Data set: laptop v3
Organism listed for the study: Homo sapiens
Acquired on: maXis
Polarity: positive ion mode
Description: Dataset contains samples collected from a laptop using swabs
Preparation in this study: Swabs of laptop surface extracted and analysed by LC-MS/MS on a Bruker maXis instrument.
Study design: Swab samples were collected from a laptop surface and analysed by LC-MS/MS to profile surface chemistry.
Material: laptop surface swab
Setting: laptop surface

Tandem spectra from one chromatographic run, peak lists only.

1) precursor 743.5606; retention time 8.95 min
mass/charge	I(rel)
743.5638	100
741.5256	26
485.2876	22
486.2899	14
226.9490	11
741.6160	9
486.3382	8
435.2335	7
401.2405	7
90.9793	7
265.9631	7
611.9136	7
699.2819	6
720.7834	6
720.8315	6
444.2949	6
177.0939	5
411.2789	5
469.9375	5
486.3908	5
603.4236	5
660.9771	5

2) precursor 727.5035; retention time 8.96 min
mass/charge	I(rel)
727.5065	100
724.5792	22
546.5256	18
723.5771	18
262.2494	17
698.4880	14
724.5225	12
686.4379	12
725.5813	11
725.5204	10
724.8406	10
708.5759	10
685.4434	8
523.8450	8
263.2624	8
725.9882	8
91.0570	8
430.9050	8
686.7897	8
593.4478	7
707.8343	7
473.2790	7

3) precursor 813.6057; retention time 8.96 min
mass/charge	I(rel)
813.5984	100
811.5965	51
810.6050	44
748.5760	26
226.9491	21
129.9827	20
531.3271	19
790.8502	19
359.1586	15
226.9815	15
531.4044	15
474.3317	14
201.0535	13
500.3211	13
319.1908	13
809.9947	13
275.0826	13
346.2341	13
781.5221	13
779.1835	13
169.1173	12
287.1588	12

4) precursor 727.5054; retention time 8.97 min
mass/charge	I(rel)
727.5056	100
685.4354	7
725.4917	7
724.8159	6
723.5825	5
706.4723	5
262.2556	4
725.9843	4
724.5753	4
706.8181	4
724.0354	4
659.4755	3
725.0056	3
401.2339	3
712.8301	3
430.9152	3
473.2784	3
593.4487	3
724.6420	3
709.7289	3
446.2526	3
678.4638	3

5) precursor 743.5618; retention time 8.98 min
mass/charge	I(rel)
743.5620	100
485.2863	59
158.9651	25
226.9504	24
741.5678	23
585.4373	23
129.9847	23
741.5206	20
712.9893	20
401.9366	19
740.9843	18
233.0732	18
347.1860	17
652.4117	17
265.9616	16
181.1205	14
487.2970	14
487.2881	14
266.9669	14
634.5954	13
727.9771	13
349.2050	13

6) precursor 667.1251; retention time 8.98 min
mass/charge	I(rel)
667.1258	100
226.9514	57
665.4623	38
663.4621	36
665.5527	36
265.9608	30
158.9628	29
665.5115	29
657.4548	26
664.4811	26
311.2872	26
430.9136	25
362.9321	25
631.9632	23
517.2849	23
664.4658	23
609.4218	22
663.9681	21
478.3161	20
96.0108	19
98.9834	19
216.9190	19

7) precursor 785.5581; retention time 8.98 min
mass/charge	I(rel)
785.5562	100
783.5435	40
226.9530	33
362.9261	17
503.2940	13
501.2810	13
430.9113	12
487.3126	12
738.8337	12
589.7374	11
782.5549	11
760.2175	11
545.3665	11
721.6705	11
745.5078	10
767.7860	10
405.2283	10
781.5582	10
782.0775	10
547.6909	10
754.4848	10
767.4554	10

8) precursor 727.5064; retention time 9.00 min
mass/charge	I(rel)
727.5076	100
725.4880	5
725.5282	4
706.1386	4
685.4216	4
706.8188	3
660.4583	2
686.4515	2
365.1384	2
724.1738	2
709.8029	2
723.9223	2
699.2256	2
724.7949	2
706.4868	2
724.4816	2
725.2001	2
415.1927	2
661.4660	2
725.6196	1
725.9857	1
662.4865	1

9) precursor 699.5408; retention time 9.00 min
mass/charge	I(rel)
699.5317	100
226.9536	37
417.2284	18
361.2230	12
417.2686	10
445.2623	6
570.7750	6
429.2564	6
419.2393	6
418.2292	6
679.1590	6
362.9263	6
532.4100	6
674.7509	6
696.9559	6
90.9795	6
445.3485	6
696.6514	6
389.2194	5
266.9234	5
399.2110	5
498.9221	5

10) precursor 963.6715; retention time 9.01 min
mass/charge	I(rel)
963.6696	100
265.9587	25
226.9522	20
960.6789	16
362.9281	16
961.6782	15
401.9389	14
197.9748	13
411.2435	13
672.8771	12
354.0712	12
217.0159	11
502.3169	11
191.1446	11
205.0832	11
526.7858	10
903.1264	10
931.1577	10
143.0405	10
217.0804	10
284.9196	10
486.3788	10

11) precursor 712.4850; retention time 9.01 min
mass/charge	I(rel)
712.4811	100
226.9504	40
304.9685	37
173.1628	29
185.1302	28
214.1575	25
200.9468	25
709.5101	23
645.4667	23
709.7881	22
265.9617	21
710.4938	21
158.9647	21
644.4374	20
709.4407	19
226.9794	18
430.9101	18
216.2199	17
366.1270	16
695.4789	15
443.2654	15
646.9437	15

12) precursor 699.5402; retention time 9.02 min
mass/charge	I(rel)
699.5321	100
417.2202	31
158.9625	22
226.9509	18
418.2319	18
696.4623	11
697.7982	9
95.0833	8
441.2560	8
663.4677	8
352.2273	7
401.2423	7
685.4408	7
336.1364	7
696.9554	7
294.9368	7
429.0320	7
677.4387	7
696.1130	7
696.1497	7
315.2000	7
361.2303	7

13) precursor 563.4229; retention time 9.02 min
mass/charge	I(rel)
563.4274	100
560.5266	30
561.3928	27
226.9520	25
561.5253	22
158.9629	16
201.8771	15
142.9352	14
158.9801	14
170.1970	14
517.3692	14
247.1815	13
184.8994	13
323.2614	13
454.3128	12
60.9425	12
90.9752	12
378.2979	12
207.1330	12
285.1768	12
187.9402	11
219.1322	11

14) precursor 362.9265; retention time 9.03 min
mass/charge	I(rel)
226.9477	100
158.9624	71
243.0999	55
306.2201	43
250.1510	36
169.0885	35
194.0797	34
163.0767	32
298.1935	30
361.2376	30
334.2870	29
317.2156	28
244.1079	28
90.9723	27
321.0842	27
117.0703	26
113.0074	26
244.1458	26
254.0978	25
129.9862	24
143.0826	24
235.0903	24

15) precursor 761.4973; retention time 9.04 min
mass/charge	I(rel)
727.5035	100
728.0027	67
728.5083	39
759.5338	16
728.9981	14
758.5397	12
757.5770	12
758.5738	9
757.5250	8
216.9293	8
759.5727	8
265.9648	7
728.0986	7
729.5057	7
158.9671	7
727.6084	7
727.0223	6
449.2628	6
226.9478	5
759.0347	5
728.8563	5
365.1280	5

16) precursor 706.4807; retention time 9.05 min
mass/charge	I(rel)
226.9496	100
706.4783	71
365.1329	64
703.9771	46
704.5176	29
703.4996	27
129.9910	23
453.3139	22
158.9624	19
265.9594	18
401.9376	18
227.9521	16
689.6029	16
692.8548	16
430.9108	15
593.4026	14
702.4876	14
366.1367	13
637.4594	13
498.8882	12
674.9402	12
664.2272	12

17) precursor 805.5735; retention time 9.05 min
mass/charge	I(rel)
805.5708	100
802.5849	43
801.5886	40
226.9471	32
802.0894	31
803.5850	24
265.9607	21
129.9841	19
526.7889	14
222.1483	13
666.8024	13
661.9997	12
389.1976	12
728.4881	11
167.0702	11
411.2343	11
661.4691	11
150.1735	11
631.4276	11
327.0413	11
497.2433	11
320.9708	10

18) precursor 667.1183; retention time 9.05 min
mass/charge	I(rel)
665.4590	100
226.9514	55
664.5222	48
665.5203	48
311.2945	42
158.9639	38
283.2652	37
430.9160	36
663.4453	29
250.1138	28
602.2515	27
365.1423	26
267.1208	23
663.8019	22
346.8559	22
663.4997	22
634.9202	21
158.9679	20
353.0607	20
664.8064	20
509.3146	20
259.0941	19

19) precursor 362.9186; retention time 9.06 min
mass/charge	I(rel)
158.9656	100
226.9504	64
108.0739	24
308.1646	24
361.2368	24
119.0822	23
160.9635	21
243.1063	21
288.1806	21
146.0068	21
360.1997	21
149.0888	20
271.3232	20
147.8410	20
295.0159	19
311.0555	19
319.1920	19
361.2012	18
193.8640	17
346.2155	17
305.2019	16
262.1618	15

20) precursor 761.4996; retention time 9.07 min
mass/charge	I(rel)
727.5060	100
728.0070	96
728.5092	51
729.0097	19
757.5229	10
739.5050	9
759.5671	9
226.9491	8
727.0126	8
758.5783	7
758.5333	6
729.5262	6
655.4858	6
759.6393	6
759.2624	6
730.0144	5
717.5059	5
757.5837	5
759.0354	5
729.9522	5
732.5000	5
758.7557	5

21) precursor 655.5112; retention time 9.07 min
mass/charge	I(rel)
655.5072	100
653.4467	8
226.9434	7
345.1994	7
225.1103	5
653.5287	5
653.4925	5
129.9846	5
401.2495	5
197.9868	4
265.9653	4
339.2625	4
653.9314	4
289.1478	4
530.0590	4
350.2874	4
299.1503	4
629.4325	4
651.9549	4
653.3326	4
589.7867	4
653.0938	4

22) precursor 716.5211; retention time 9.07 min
mass/charge	I(rel)
713.5457	100
714.5400	71
173.1538	67
403.2502	58
214.1551	56
289.2425	54
714.0135	51
265.9709	47
648.5514	43
369.2657	42
181.0887	39
429.2844	39
226.9520	39
233.1685	38
430.9074	38
185.1352	37
304.9667	36
389.4461	36
159.1427	34
333.2097	34
503.3625	33
129.9846	31

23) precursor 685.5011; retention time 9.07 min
mass/charge	I(rel)
401.2270	100
685.4966	40
402.2338	27
683.4776	19
158.9617	18
403.2365	13
431.2777	10
400.2228	7
683.5118	7
224.2196	7
683.9958	7
545.3629	6
377.2601	6
121.0983	6
135.0040	6
376.2103	6
404.2386	6
682.1164	6
265.9627	6
430.2666	6
253.0257	6
683.5652	6

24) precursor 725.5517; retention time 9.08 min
mass/charge	I(rel)
725.5565	100
685.4313	24
487.3092	20
226.9496	19
706.4783	19
686.4206	16
722.5327	16
543.3970	14
706.8065	14
723.5075	14
225.0899	13
656.4899	13
655.4918	13
724.0214	12
689.4380	12
701.1570	12
705.6980	11

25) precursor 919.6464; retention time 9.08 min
mass/charge	I(rel)
919.6461	100
917.6372	26
917.6727	25
158.9619	19
236.9826	14
916.6221	14
855.6479	12
238.9950	12
151.9682	11
226.9834	11
340.0578	11
229.9309	11
728.5429	10
532.4423	10
917.3093	10
631.4172	10
831.0551	10
874.2466	10
402.2285	10
719.5474	10
245.1081	9
271.1473	9

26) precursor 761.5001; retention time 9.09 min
mass/charge	I(rel)
727.5071	100
728.0069	95
728.5107	58
729.0107	16
759.5364	10
758.5660	8
265.9659	7
726.4871	5
362.9340	5
759.0490	4
757.5247	4
367.2028	4
158.9563	4
727.8492	4
739.4802	4
226.9495	4
729.5084	4
729.6996	4
729.3958	4
560.5074	3
738.4886	3
739.1560	3

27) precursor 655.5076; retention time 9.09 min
mass/charge	I(rel)
655.5076	100
373.1845	12
225.1097	9
623.5042	8
312.9284	8
402.2424	8
653.4679	8
625.6561	7
652.4377	7
347.2123	6
510.3440	6
226.9564	6
158.9652	6
345.2062	6
226.1142	6
346.1920	6
289.1848	6
643.3221	6
653.7133	6
343.1841	5
152.0220	5
265.9607	5

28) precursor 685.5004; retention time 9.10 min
mass/charge	I(rel)
401.2309	100
685.4989	58
403.2407	22
666.7971	21
402.2378	21
683.4846	20
682.4638	14
265.9603	14
399.2083	13
620.5112	13
612.9581	12
443.3490	12
617.4711	12
329.2033	12
239.1196	11
682.5242	11
129.9875	11
202.0306	11
177.1286	10
377.2328	10
669.5026	10
191.0699	10

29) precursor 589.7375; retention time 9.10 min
mass/charge	I(rel)
589.7385	100
587.4572	22
586.1844	18
226.9484	17
584.6784	17
451.0781	16
557.8788	13
587.5375	13
317.9221	13
185.8939	12
389.1084	12
549.4567	12
587.4213	12
175.9555	12
249.0714	12
352.8972	12
361.9535	12
195.1207	12
521.4121	12
262.2494	11
315.1462	10
316.9726	10

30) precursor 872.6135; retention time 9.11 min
mass/charge	I(rel)
872.6092	100
226.9526	30
430.9157	19
869.6425	12
265.9626	11
559.5154	8
846.8862	7
870.6285	7
158.9617	7
362.9256	7
868.6396	7
294.9355	6
870.6439	6
333.2068	6
560.5170	5
498.8945	5
870.5804	5
870.8944	5
242.0208	5
213.0973	5
837.2078	5
865.5858	5

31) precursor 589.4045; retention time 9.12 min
mass/charge	I(rel)
589.4065	100
587.4918	17
587.5436	10
587.4479	10
586.4484	9
586.9133	8
315.1882	8
549.4281	8
545.2387	7
560.2925	7
307.1974	7
216.9257	7
277.1433	7
312.1700	7
109.0628	7
446.7945	7
507.3625	7
513.4679	7
231.1028	6
345.9769	6
278.1772	6
388.9409	6

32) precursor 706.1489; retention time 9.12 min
mass/charge	I(rel)
706.1488	100
226.9514	62
365.1378	31
362.9271	30
704.5178	27
703.5130	23
430.9115	21
158.9645	18
227.9486	17
366.1401	14
703.9879	14
401.9377	13
265.9586	11
702.5090	10
129.9909	10
704.4896	10
670.6885	10
175.1761	10
366.2117	9
447.2780	9
362.9942	9
503.8570	9

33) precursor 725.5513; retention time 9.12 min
mass/charge	I(rel)
725.5527	100
706.4949	41
685.4409	33
723.5272	25
722.1842	20
721.5826	20
707.1640	18
337.1010	17
443.2408	17
397.2691	16
719.7890	16
706.1498	15
722.7116	15
709.4816	14
523.3015	14
706.8264	13

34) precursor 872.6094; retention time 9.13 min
mass/charge	I(rel)
872.6063	100
869.6470	21
870.6233	14
226.9507	14
197.9724	10
265.9584	9
173.1566	8
294.9337	8
801.5463	8
158.9618	7
362.9260	7
848.8788	7
869.5945	7
870.7249	7
401.9390	7
605.8913	6
469.9268	6
430.9121	6
132.9868	6
333.9485	5
734.3373	5
129.9951	5

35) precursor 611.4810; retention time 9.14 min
mass/charge	I(rel)
611.4822	100
589.7328	13
609.4385	12
589.3900	9
590.0873	9
107.9723	9
609.7539	9
235.1297	9
197.0772	8
326.3107	8
608.9284	8
428.9985	8
171.0982	7
330.2125	7
109.0993	7
276.1488	7
283.2579	7
359.2006	7
383.2525	7
418.1209	7
565.1039	7
603.7292	7

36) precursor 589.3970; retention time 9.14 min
mass/charge	I(rel)
589.4012	100
587.4373	35
563.8283	22
518.3932	21
337.0959	21
192.9922	19
228.9535	19
331.1093	19
521.4135	19
587.5466	19
142.9398	18
586.5280	18
558.8860	18
485.3897	17
521.3876	17
172.1115	17
310.3045	17
586.4196	17
158.9737	17
286.9893	17
376.8253	17
301.2087	16

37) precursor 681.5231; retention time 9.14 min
mass/charge	I(rel)
681.5227	100
401.2272	48
679.5222	27
365.1327	24
646.4373	17
337.0985	14
399.2091	12
658.7885	12
531.8197	12
158.9613	11
295.0116	11
362.0196	11
244.0368	11
158.9887	10
401.2972	10
368.9956	10
107.9165	10
427.2923	10
429.2457	9
209.0768	9
678.4865	9
129.9838	9

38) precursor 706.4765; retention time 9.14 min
mass/charge	I(rel)
706.4736	100
226.9509	60
365.1368	30
703.5063	20
704.5098	17
703.9833	15
704.4842	14
366.1342	11
227.9464	11
419.2276	11
448.2672	10
669.9464	9
362.9225	9
430.9111	9
480.8485	9
702.4951	9
129.9856	8
265.9569	8
703.0095	8
393.2181	8
691.4830	7
686.8095	7

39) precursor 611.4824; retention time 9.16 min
mass/charge	I(rel)
611.4810	100
226.9558	10
609.4232	10
609.7268	9
200.9457	8
590.1359	6
124.9395	6
283.2624	6
589.3870	5
266.9772	5
313.1978	5
569.4235	5
337.3002	5
358.0843	5
608.2084	5
518.9758	5
273.1435	5
303.8859	5
322.8859	5
488.6812	5
561.4230	5
590.0642	5

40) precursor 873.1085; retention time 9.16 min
mass/charge	I(rel)
873.1066	100
226.9500	24
870.6442	10
430.9049	10
265.9591	8
869.6841	8
843.2534	7
869.6313	6
807.5435	6
560.5046	6
846.5422	5
294.9322	5
243.9965	5
430.9490	5
801.5690	5
225.9188	5
158.9599	4
566.9136	4
643.4954	4
763.5792	4
524.5991	4
835.3782	4

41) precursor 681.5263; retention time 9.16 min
mass/charge	I(rel)
681.5240	100
401.2277	97
400.2266	19
337.0980	15
239.1237	15
402.2306	15
365.1325	14
679.5576	13
366.1312	13
678.8030	10
267.1559	9
159.0816	9
469.3887	9
373.2556	9
544.8629	9
319.1520	9
556.8151	9
647.4512	9
357.1968	8
205.1791	8
129.9838	8
226.7684	8

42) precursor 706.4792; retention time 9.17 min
mass/charge	I(rel)
706.4752	100
365.1375	37
703.5057	33
226.9502	31
362.9313	30
366.1351	27
669.9572	13
703.1236	13
158.9652	12
703.9910	12
430.9060	10
702.5369	10
325.2198	10
704.5110	10
301.2295	10
675.9979	9
420.1974	9
673.8127	9
571.8984	9
687.1437	9
638.9333	9
662.1668	9

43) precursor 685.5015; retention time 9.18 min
mass/charge	I(rel)
401.2299	100
685.5024	64
402.2352	61
682.5272	19
683.5264	19
239.1269	12
681.5202	12
399.2187	11
431.2719	9
403.2958	9
443.3419	7
666.9291	7
148.8154	7
158.9657	7
175.1498	7
605.7392	7
667.1133	7
681.5532	7
666.8008	6
670.5957	6
313.2143	6
334.9768	6

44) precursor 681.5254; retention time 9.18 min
mass/charge	I(rel)
401.2292	100
681.5253	76
365.1336	17
402.2315	15
679.5574	14
678.8163	10
679.5197	10
226.9505	9
679.4545	8
239.1386	8
427.3176	8
171.1152	7
231.1390	7
361.2776	7
241.1059	7
366.1529	7
679.2903	7
366.0024	6
446.3910	6
625.4191	6
648.9650	6
470.3536	6

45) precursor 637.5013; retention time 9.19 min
mass/charge	I(rel)
637.5023	100
226.9504	55
635.5424	17
635.4854	17
265.9630	15
158.9663	13
175.1077	13
353.2344	13
226.0102	13
295.1869	13
383.2145	12
333.9658	12
283.2613	12
590.0729	12
384.3036	11
633.4913	11
311.2957	11
606.4246	11
354.8808	11
83.9749	11
316.1845	11
337.1130	11

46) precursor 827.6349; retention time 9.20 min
mass/charge	I(rel)
265.9591	100
689.4865	82
158.9639	73
545.3497	66
226.9521	62
203.0330	53
277.1400	53
359.1905	49
569.3354	45
654.2847	44
793.0433	44
825.6259	44
802.2074	42
806.8832	42
197.9760	41
660.9905	41
294.0312	40
574.3975	40
429.2575	39
552.8522	39
800.8843	39
139.0850	38

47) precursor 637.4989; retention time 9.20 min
mass/charge	I(rel)
637.4986	100
226.9514	35
129.9844	34
634.5119	18
635.5045	17
265.9614	17
158.9617	17
311.2911	17
633.7362	13
385.2266	12
363.9306	12
219.0887	12
233.2592	12
309.2874	12
468.4476	12
291.1559	11
313.2764	11
104.9913	11
228.9669	11
367.1775	11
47.0735	11
233.0831	11

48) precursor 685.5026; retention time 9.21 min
mass/charge	I(rel)
401.2294	100
402.2305	30
403.2399	8
685.5022	8
666.8182	8
682.5225	8
129.9875	8
430.9012	7
431.2779	7
683.5369	6
226.9487	5
332.6540	5
683.4133	5
361.2271	5
402.1241	5
293.0148	5
158.9612	5
226.9220	5
256.0041	5
198.1263	5
591.4578	5
297.1686	4

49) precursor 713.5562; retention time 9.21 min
mass/charge	I(rel)
713.5474	100
429.2578	32
711.5129	28
711.5688	25
417.2099	25
403.2301	22
444.2974	18
710.5067	17
431.2823	17
666.7571	17
469.7483	16
694.9825	16
169.8398	15
329.0082	15
643.4677	15
221.1184	15
433.2929	15
604.8317	15
139.0821	15
155.1144	15
158.9680	15
380.2354	15

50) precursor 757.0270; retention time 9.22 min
mass/charge	I(rel)
757.0298	100
226.9532	79
755.5226	71
727.5017	63
753.5800	35
728.0006	33
728.5100	32
754.5703	31
265.9677	31
754.0082	29
158.9730	27
216.9206	25
692.5765	23
754.4224	21
197.9780	20
471.3399	20
744.5099	20
362.9539	19
755.0105	19
727.7036	19
430.9210	18
707.1871	18

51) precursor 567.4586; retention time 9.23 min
mass/charge	I(rel)
567.4554	100
158.9617	38
226.9491	35
129.9860	22
90.9777	20
310.3067	12
249.1533	11
227.0275	11
272.0290	11
406.1145	11
159.9616	11
251.1315	11
565.9211	10
140.9578	10
282.2778	10
223.2056	9
311.2812	9
564.4000	9
313.2666	9
493.3507	9
297.0630	9
231.0571	9

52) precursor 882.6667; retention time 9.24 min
mass/charge	I(rel)
882.6644	100
226.9518	38
401.9481	27
265.9627	24
566.8849	22
879.9618	21
302.9561	20
365.1540	20
566.0252	20
227.9561	19
581.2607	19
879.0632	18
313.1435	18
842.1677	18
393.9999	18
486.9320	18
817.2122	18
800.6074	17
685.4499	17
529.9860	17
845.1827	17
487.2919	16

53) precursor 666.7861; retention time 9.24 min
mass/charge	I(rel)
666.7956	100
226.9513	55
663.4934	36
664.9470	29
158.9629	27
664.4839	26
631.4247	25
663.7002	22
365.1364	22
628.7546	21
663.9581	21
283.2543	21
265.9589	19
634.9076	18
311.3021	18
630.9554	18
209.1127	16
370.2521	16
645.7109	16
664.4393	16
267.1544	16
460.9984	15

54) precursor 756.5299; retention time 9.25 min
mass/charge	I(rel)
756.5295	100
753.5831	8
226.9540	8
265.9675	7
727.5107	6
754.7545	6
755.0261	6
711.3575	6
754.5308	6
754.5845	5
706.1498	5
362.9198	5
743.4829	4
655.4309	4
471.3167	4
741.8625	4
754.6616	4
715.0707	4
753.9874	4
720.0143	4
722.4709	4
732.1561	4

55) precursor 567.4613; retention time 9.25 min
mass/charge	I(rel)
567.4630	100
226.9533	87
158.9646	67
315.1958	16
129.9919	13
231.0968	13
259.1171	13
310.3217	13
479.5461	13
227.0315	13
227.9550	13
365.1324	13
504.8493	13
159.9672	12
524.4722	12
565.4800	12
527.3268	12
565.4218	12
160.8461	11
303.1060	11
435.2364	11
228.9528	11

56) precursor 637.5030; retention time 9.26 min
mass/charge	I(rel)
637.5049	100
226.9527	35
635.5048	21
158.9598	19
589.4172	13
199.1055	11
608.4792	11
318.2605	10
302.0648	10
362.9234	10
613.4041	10
225.1147	10
325.0293	10
634.4238	10
265.9799	9
209.1134	9
631.3122	9
161.0101	9
204.9191	9
633.4734	9
148.0477	9
357.2604	9

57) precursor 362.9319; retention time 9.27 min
mass/charge	I(rel)
158.9633	100
226.9517	44
272.7355	31
251.1733	30
90.9781	28
301.1496	27
361.2087	24
130.9163	23
159.0004	23
185.8893	23
328.2170	23
349.2066	22
127.0882	22
269.3112	22
277.0942	20
338.0708	19
111.9603	19
285.0753	19
323.0605	19
254.1001	18
228.9588	18
361.1725	18

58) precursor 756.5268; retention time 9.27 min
mass/charge	I(rel)
756.5277	100
265.9603	4
226.9482	3
753.5427	3
753.2707	3
724.5103	3
727.5004	3
743.2650	2
743.5114	2
529.5639	2
753.1093	2
743.7012	2
725.4794	2
754.5639	2
688.5027	2
752.9814	2
721.9594	2
745.7742	2
200.9590	2
692.5965	2
707.4796	2
736.5170	2

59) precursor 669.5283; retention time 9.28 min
mass/charge	I(rel)
669.5255	100
667.4565	43
667.1209	31
311.2936	20
265.9585	18
387.2182	18
158.9636	18
283.2547	18
284.2618	16
666.5520	15
563.5147	14
666.9576	14
283.8362	13
361.1915	13
666.7112	13
666.7929	13
604.8809	12
667.7947	12
359.1892	12
156.9476	11
362.2332	11
388.2182	11

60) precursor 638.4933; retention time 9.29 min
mass/charge	I(rel)
226.9533	100
265.9628	43
635.5250	28
362.9272	26
363.9333	24
283.2754	22
621.9221	17
636.9347	17
590.4091	16
619.1073	16
636.3602	15
603.9227	15
607.9071	15
635.4888	15
193.0844	15
368.2033	15
606.9220	15
337.1191	14
359.2759	14
391.1544	14
636.4532	14
107.9687	14
